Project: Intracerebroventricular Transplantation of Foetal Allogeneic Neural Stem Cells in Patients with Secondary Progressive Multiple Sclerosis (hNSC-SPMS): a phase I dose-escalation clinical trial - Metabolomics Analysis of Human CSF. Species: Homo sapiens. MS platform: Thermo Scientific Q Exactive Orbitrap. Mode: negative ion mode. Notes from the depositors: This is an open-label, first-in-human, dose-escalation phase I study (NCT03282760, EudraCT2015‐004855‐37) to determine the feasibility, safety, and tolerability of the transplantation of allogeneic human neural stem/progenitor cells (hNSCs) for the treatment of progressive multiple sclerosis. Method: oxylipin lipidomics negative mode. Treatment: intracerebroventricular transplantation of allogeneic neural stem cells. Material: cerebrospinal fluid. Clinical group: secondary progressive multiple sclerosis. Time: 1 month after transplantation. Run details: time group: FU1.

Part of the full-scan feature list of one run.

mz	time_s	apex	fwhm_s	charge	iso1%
147.0553	208	2.9e4	20	-	-
299.1862	208	2.7e4	3	-	-
366.9214	208	2.5e4	6	-	-
201.0762	208	2.5e4	22	-	-
172.0969	208	2.5e4	2	-	-
269.1511	208	2.4e4	14	-	-
494.1099	208	1.9e5	3	1	33
346.0542	208	1.7e5	3	-	-
118.9254	208	5.5e4	4	-	-
199.0972	208	4.7e4	20	-	-
112.0391	208	4.6e4	30	-	-
170.8323	208	4.0e4	14	-	-
204.9661	208	3.2e4	8	-	-
191.9460	208	3.1e4	9	-	-
136.8619	208	3.0e4	3	-	-
101.0230	208	2.8e4	19	-	-
110.0234	208	2.4e4	3	-	-
152.9776	209	4.4e4	10	-	-
261.9418	209	3.9e4	7	-	-
530.0866	209	3.6e4	2	-	-
222.6841	209	2.7e5	2	-	-
239.4442	209	2.4e5	3	1	14
178.9769	209	9.6e4	15	-	-
146.9222	209	6.1e4	2	-	-
336.0253	209	3.3e4	3	-	-
567.0888	209	3.1e4	8	-	-
325.9963	209	3.0e4	2	-	-
102.9320	209	2.6e4	2	-	-
185.0423	209	2.3e4	5	-	-
203.9403	209	2.3e4	2	-	-
102.9474	209	5.3e4	12	-	-
217.1116	209	3.7e4	2	-	-
573.1091	209	3.4e4	18	-	-
658.1583	209	3.2e4	10	-	-
358.0138	209	2.3e4	1	-	-
129.0181	209	2.2e4	31	-	-
645.1310	209	2.2e4	21	-	-
303.9888	210	1.2e5	22	-	-
123.0551	210	7.9e4	58	-	-
239.4501	210	6.2e4	2	-	-
147.9202	210	5.3e4	16	-	-
239.6704	210	2.8e4	2	-	-
425.9330	210	2.3e4	10	-	-
267.9289	210	2.2e4	14	-	-
187.1332	210	1.1e5	8	-	-
247.1699	210	6.3e4	3	-	-
145.9297	210	6.3e4	11	-	-
127.8690	210	3.6e4	10	-	-
596.0103	210	2.7e4	5	-	-
744.1409	210	2.4e4	19	-	-
107.0237	210	2.2e4	22	-	-
270.2075	210	2.1e5	2	1	16
374.0451	210	5.9e4	2	-	-
279.9081	210	4.5e4	15	-	-
164.0820	210	4.4e4	25	-	-
127.0386	210	4.1e4	2	-	-
156.9982	210	3.1e4	20	-	-
375.0425	210	3.1e4	3	-	-
183.1132	210	3.0e4	7	-	-
136.9087	210	2.4e4	10	-	-
180.9725	211	8.8e4	20	-	-
653.1515	211	5.2e4	3	-	-
183.0654	211	2.7e4	3	-	-
179.0816	211	2.3e4	7	-	-
207.9310	211	4.1e4	15	-	-
194.9047	211	2.3e4	3	-	-
146.9376	211	1.3e5	12	-	-
443.2805	211	3.2e4	2	-	-
445.2964	211	2.7e4	2	-	-
224.1654	212	7.1e4	2	-	-
283.1919	212	5.5e4	8	-	-
227.1285	212	4.8e4	10	-	-
134.0348	212	4.0e4	33	-	-
221.9828	212	3.5e4	13	-	-
122.8929	212	2.6e4	11	-	-
193.0977	212	2.4e4	17	-	-
102.9319	212	2.3e4	3	-	-
222.6783	212	1.8e5	1	-	-
146.9223	212	8.3e4	3	-	-
156.8939	212	6.6e4	25	-	-
118.9255	212	4.1e4	3	-	-
267.0725	212	3.6e4	18	-	-
255.1603	212	3.3e4	14	-	-
205.9881	212	3.2e4	15	-	-
188.9486	212	2.7e4	9	-	-
190.0978	212	2.6e4	24	-	-
357.9242	212	2.2e4	10	-	-
159.8929	212	7.3e4	25	-	-
238.6767	212	4.7e4	2	-	-
318.2650	212	3.8e4	2	-	-
206.9724	212	3.6e4	11	-	-
327.2176	212	2.7e4	7	-	-
584.1390	212	2.6e4	31	-	-
225.9150	212	2.3e4	13	-	-
375.0246	213	1.0e5	3	1	27
235.9259	213	9.8e4	12	-	-
329.1970	213	8.3e4	2	-	-
103.9189	213	4.2e4	16	-	-
127.0385	213	3.8e4	1	-	-
247.9825	213	2.7e4	13	-	-
209.1175	213	2.6e4	6	-	-
315.1812	213	2.6e4	6	-	-
179.9355	213	2.5e4	13	-	-
250.9811	213	2.3e4	15	-	-
339.9192	213	2.3e4	12	-	-
515.1216	213	1.3e5	2	1	24
168.1021	213	4.0e4	26	-	-
264.0300	213	3.8e4	12	-	-
505.0933	213	3.2e4	2	-	-
232.9878	213	2.5e4	13	-	-
110.0234	213	2.2e4	10	-	-
289.9369	214	1.4e5	22	-	-
118.9256	214	4.2e4	5	-	-
431.2647	214	3.4e4	2	-	-
217.1118	214	2.3e4	9	-	-
459.2028	214	2.2e5	2	1	29
191.1072	214	4.1e4	5	-	-
309.1708	214	3.4e4	2	-	-
148.9791	214	3.2e4	31	-	-
249.9781	215	3.1e5	16	-	-
235.9441	215	7.9e4	14	-	-
239.9032	215	5.0e4	11	-	-
403.9461	215	4.4e4	4	-	-
253.9549	215	4.0e4	12	-	-
292.9952	215	3.0e4	4	-	-
439.9226	215	2.9e4	3	-	-
441.9200	215	2.4e4	3	-	-
227.0040	215	3.0e5	4	-	-
351.0346	215	1.7e5	4	1	22
208.9758	215	3.0e4	3	-	-
413.9747	215	2.9e4	3	-	-
137.0345	215	2.2e4	29	-	-
211.1333	215	5.4e4	14	-	-
229.1803	215	4.8e4	5	-	-
405.0898	216	2.8e4	4	-	-
315.0581	216	1.0e5	5	-	-
361.0636	216	5.1e4	3	-	-
239.9493	216	3.3e4	13	-	-
316.0573	216	2.6e4	3	-	-
209.1541	216	3.0e4	8	-	-
135.0552	216	2.8e4	33	-	-
243.0177	216	2.2e4	2	-	-
221.0818	217	2.3e5	6	1	16
601.3232	217	1.1e5	3	1	46
325.2497	217	5.9e4	3	-	-
289.0693	217	3.3e4	5	-	-
449.1505	217	7.7e4	2	-	-
533.2393	217	3.2e4	3	-	-
249.1532	217	2.8e4	13	-	-
223.1335	217	2.6e4	2	-	-
445.2962	218	2.8e5	3	1	31
499.0900	218	8.4e4	37	-	-
567.3177	218	4.7e4	3	-	-
427.0323	218	3.2e4	2	-	-
437.2908	218	2.6e4	2	-	-
419.0509	218	4.2e4	3	-	-
513.2834	218	2.8e4	3	-	-
481.2730	218	2.2e4	2	-	-
287.0621	219	5.7e4	2	-	-
150.9878	219	4.1e4	2	-	-
251.1289	219	3.5e4	3	-	-
153.0660	219	3.0e4	55	-	-
167.0193	219	1.5e5	3	-	-
150.0081	219	1.4e5	4	-	-
151.0054	219	9.3e4	4	-	-
286.0644	219	7.8e4	2	-	-
150.0119	219	4.4e4	4	-	-
311.0631	219	3.1e4	4	-	-
239.1285	220	2.5e5	3	1	13
605.2386	220	1.2e5	2	1	37
225.1128	220	5.7e4	3	-	-
118.9254	220	4.2e4	4	-	-
401.2545	220	2.6e4	8	-	-
581.2409	220	8.6e4	2	1	36
269.1313	220	4.9e4	5	-	-
307.1167	220	3.9e4	3	-	-
155.0704	220	2.6e4	26	-	-
315.2177	220	2.5e4	3	-	-
223.3756	221	1.1e5	4	-	-
222.6834	221	6.4e4	6	-	-
329.1971	221	8.0e4	2	-	-
451.0225	221	4.1e4	2	-	-
238.6763	221	3.2e4	3	-	-
407.2804	222	1.6e5	2	1	24
343.2127	222	9.5e4	4	1	24
215.0093	222	5.2e4	55	-	-
453.2861	222	2.4e4	2	-	-
448.3070	222	9.4e4	2	1	30
501.2047	223	6.0e4	6	-	-
315.1370	223	4.6e4	3	-	-
283.1106	223	2.1e5	2	1	17
309.1709	223	1.2e5	2	-	-
279.1275	223	4.3e4	2	-	-
171.0655	223	3.9e4	18	-	-
267.1606	223	3.7e4	12	-	-
127.0386	223	2.9e4	7	-	-
223.1699	223	2.7e4	12	-	-
341.2334	223	2.5e4	2	-	-
345.2107	223	2.4e4	1	-	-
169.0498	223	2.3e4	20	-	-
